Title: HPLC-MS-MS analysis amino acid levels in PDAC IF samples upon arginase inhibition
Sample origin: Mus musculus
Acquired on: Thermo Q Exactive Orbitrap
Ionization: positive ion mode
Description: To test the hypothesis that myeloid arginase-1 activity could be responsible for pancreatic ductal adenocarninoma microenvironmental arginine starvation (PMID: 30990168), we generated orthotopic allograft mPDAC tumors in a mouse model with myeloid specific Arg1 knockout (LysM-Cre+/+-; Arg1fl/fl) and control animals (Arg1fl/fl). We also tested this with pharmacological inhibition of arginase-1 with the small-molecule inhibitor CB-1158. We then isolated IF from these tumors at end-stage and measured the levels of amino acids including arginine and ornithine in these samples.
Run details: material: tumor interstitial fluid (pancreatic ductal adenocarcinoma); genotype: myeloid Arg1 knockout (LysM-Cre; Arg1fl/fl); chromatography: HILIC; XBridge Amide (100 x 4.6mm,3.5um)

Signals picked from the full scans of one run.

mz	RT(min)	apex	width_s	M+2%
170.1173	7.34	5.9e4	27	-
473.2635	7.34	5.0e4	7	-
312.0372	7.34	4.2e4	7	-
93.0650	7.34	4.1e4	25	-
139.1123	7.36	7.1e5	11	-
190.9961	7.36	5.5e5	10	-
210.0496	7.36	1.6e5	11	-
139.1054	7.36	1.4e5	11	-
178.1434	7.36	9.1e4	8	-
176.1390	7.36	8.0e4	14	-
166.1096	7.36	6.7e4	14	-
304.1657	7.36	5.0e4	8	-
96.9217	7.38	8.3e5	39	-
140.1251	7.38	5.0e5	8	-
139.1261	7.38	4.7e5	18	-
209.0917	7.38	4.4e5	10	-
301.1516	7.38	4.0e5	11	-
332.1463	7.38	2.3e5	8	-
170.1285	7.38	2.2e5	18	-
317.2176	7.38	2.1e5	8	-
339.1632	7.38	1.7e5	7	-
139.0990	7.38	1.6e5	8	-
279.1334	7.38	1.5e5	12	-
140.1077	7.38	1.5e5	78	-
259.1050	7.38	1.4e5	8	-
160.0967	7.38	1.3e5	11	-
98.9840	7.38	1.1e5	12	-
239.0077	7.38	1.1e5	7	-
139.0746	7.38	1.1e5	19	-
75.0309	7.38	8.2e4	11	-
170.8541	7.38	8.2e4	15	-
192.0030	7.38	7.8e4	12	-
230.0334	7.38	6.1e4	6	-
339.1322	7.41	6.8e5	8	-
80.9478	7.41	4.3e5	35	-
155.0870	7.41	3.1e5	18	-
114.8927	7.41	2.8e5	38	-
223.0339	7.41	2.8e5	10	-
98.9187	7.41	2.6e5	39	-
305.1622	7.41	2.2e5	10	-
260.9897	7.41	2.1e5	7	-
82.9448	7.41	1.7e5	17	-
412.1402	7.41	1.4e5	17	-
132.8125	7.41	1.3e5	15	-
131.3960	7.41	1.3e5	10	-
245.0159	7.41	1.2e5	8	-
127.0157	7.41	1.1e5	8	-
129.0657	7.41	1.0e5	46	-
276.9633	7.41	9.3e4	6	-
293.0778	7.41	8.5e4	17	-
176.0292	7.41	8.3e4	24	-
421.1815	7.41	5.2e4	15	-
381.2101	7.43	8.6e5	17	-
139.1132	7.43	8.4e5	11	-
287.0626	7.43	8.1e5	14	-
319.0103	7.43	4.7e5	17	-
146.1174	7.43	4.7e5	11	-
104.0705	7.43	3.7e5	47	-
139.1101	7.43	2.4e5	13	-
139.1372	7.43	2.2e5	12	-
132.0865	7.43	1.9e5	7	-
139.0613	7.43	1.2e5	15	-
346.3306	7.43	1.2e5	35	-
217.1179	7.43	1.2e5	11	-
128.1075	7.43	1.1e5	11	-
360.9949	7.43	1.1e5	14	-
410.7170	7.43	8.9e4	14	-
376.9684	7.43	8.5e4	12	-
219.1355	7.43	8.2e4	8	-
167.0125	7.43	6.7e4	18	-
147.1126	7.43	6.6e4	27	-
260.1253	7.43	6.3e4	10	-
172.1523	7.43	6.1e4	17	-
75.0560	7.43	5.9e4	31	-
345.0204	7.43	5.8e4	7	-
194.1280	7.43	4.1e4	6	-
74.0785	7.43	3.7e4	36	-
230.1383	7.45	4.7e5	8	-
185.1282	7.45	2.7e5	15	-
136.0617	7.45	2.4e5	94	-
180.1015	7.45	1.7e5	10	-
470.3690	7.45	1.6e5	11	-
485.1899	7.45	1.4e5	12	-
187.0364	7.45	1.3e5	17	-
219.1224	7.45	1.0e5	29	-
200.1643	7.45	9.3e4	42	-
332.3221	7.45	8.7e4	11	-
257.0740	7.45	8.1e4	6	-
375.0975	7.45	7.5e4	13	-
236.1491	7.45	4.7e4	10	-
60.7737	7.45	4.0e4	10	-
273.0479	7.47	4.5e5	11	-
89.1072	7.47	2.4e5	14	-
341.2902	7.47	2.2e5	11	-
187.0572	7.47	1.8e5	7	-
217.0678	7.47	1.4e5	8	-
203.0315	7.47	1.2e5	8	-
487.1770	7.47	1.2e5	7	-
116.8908	7.47	6.8e4	25	-
182.1022	7.47	6.3e4	7	-
434.1212	7.47	6.1e4	10	-
276.1011	7.47	5.0e4	7	-
441.1387	7.47	4.7e4	10	-
284.0462	7.50	1.6e5	10	-
233.0419	7.50	1.1e5	11	-
118.1225	7.52	7.2e5	11	-
148.0965	7.52	5.0e5	11	-
172.0965	7.52	1.2e5	14	-
138.3561	7.52	9.7e4	11	-
131.3973	7.52	9.1e4	10	-
192.1225	7.52	8.7e4	10	-
230.0057	7.52	7.0e4	8	-
341.0664	7.52	6.1e4	17	-
172.1329	7.52	5.6e4	28	-
307.1216	7.54	7.4e5	14	-
138.1218	7.54	7.0e5	11	-
180.1453	7.54	6.4e5	19	-
158.1649	7.54	6.2e5	22	-
211.2729	7.54	5.7e5	17	-
276.1801	7.54	3.9e5	8	-
137.1122	7.54	3.0e5	19	-
91.1068	7.54	2.9e5	18	-
246.1332	7.54	2.7e5	11	-
342.2742	7.54	2.4e5	13	-
81.9877	7.54	2.3e5	32	-
112.1120	7.54	2.1e5	18	-
318.1905	7.54	1.5e5	17	-
91.1131	7.54	1.5e5	31	-
132.0656	7.54	1.5e5	41	-
368.1808	7.54	1.5e5	10	-
274.1646	7.54	1.4e5	7	-
331.9878	7.54	1.4e5	20	-
147.1618	7.54	1.2e5	13	-
419.1567	7.54	1.2e5	15	-
132.1550	7.54	1.2e5	14	-
69.0699	7.54	1.2e5	10	-
400.3271	7.54	1.0e5	10	-
194.1649	7.54	7.5e4	12	-
361.1636	7.54	7.1e4	14	-
165.1347	7.54	7.0e4	10	-
154.2153	7.54	6.6e4	10	-
237.0865	7.54	6.5e4	11	-
297.1075	7.54	5.7e4	7	-
157.0967	7.54	5.1e4	20	-
127.0322	7.54	5.1e4	15	-
168.0636	7.54	4.8e4	11	-
162.1121	7.54	4.5e4	10	-
257.0153	7.54	4.3e4	6	-
260.0527	7.57	5.5e5	11	-
198.9741	7.57	2.5e5	8	-
132.1200	7.57	2.1e5	8	-
230.9217	7.57	2.0e5	7	-
278.1132	7.57	1.5e5	8	-
271.0963	7.57	1.4e5	21	-
74.0866	7.57	1.3e5	8	-
84.0807	7.57	1.3e5	52	-
221.0917	7.57	1.1e5	8	-
139.8870	7.57	1.0e5	18	-
204.2202	7.57	8.2e4	21	-
300.0951	7.57	8.2e4	13	-
88.1120	7.57	6.7e4	17	-
262.1358	7.57	6.5e4	11	-
127.1230	7.57	6.5e4	25	-
325.0181	7.57	5.9e4	12	-
121.0397	7.57	5.9e4	7	-
183.0828	7.59	8.4e5	7	-
176.0656	7.59	7.3e5	8	-
166.9505	7.59	6.1e5	28	-
214.9478	7.59	4.3e5	7	-
244.0789	7.59	3.5e5	11	-
215.0305	7.59	3.1e5	8	-
208.0134	7.59	2.5e5	8	-
155.0103	7.59	2.4e5	8	-
192.1016	7.59	1.8e5	10	-
122.9244	7.59	1.7e5	16	-
242.0524	7.59	1.4e5	27	-
215.1386	7.59	1.1e5	17	-
223.2729	7.59	9.1e4	17	-
222.0968	7.59	8.6e4	17	-
182.0258	7.59	7.4e4	21	-
262.0683	7.59	6.6e4	8	-
139.9144	7.59	6.4e4	21	-
90.9766	7.59	6.4e4	24	-
246.0946	7.59	5.8e4	6	-
244.2492	7.59	5.1e4	11	-
322.0540	7.61	1.6e5	11	-
106.9504	7.61	9.0e4	17	-
188.1754	7.61	8.4e4	25	-
357.2854	7.61	5.8e4	6	-
204.0864	7.64	1.8e5	13	-
118.0695	7.64	1.7e5	11	-
219.0971	7.64	1.4e5	11	-
215.2227	7.66	7.2e5	17	-
158.1172	7.66	6.1e5	9	-
157.0784	7.66	2.4e5	10	-
206.0771	7.66	1.6e5	24	-
295.0660	7.66	1.5e5	10	-
218.0333	7.66	1.5e5	28	-
183.1581	7.66	1.4e5	13	-
157.0642	7.66	1.2e5	11	-
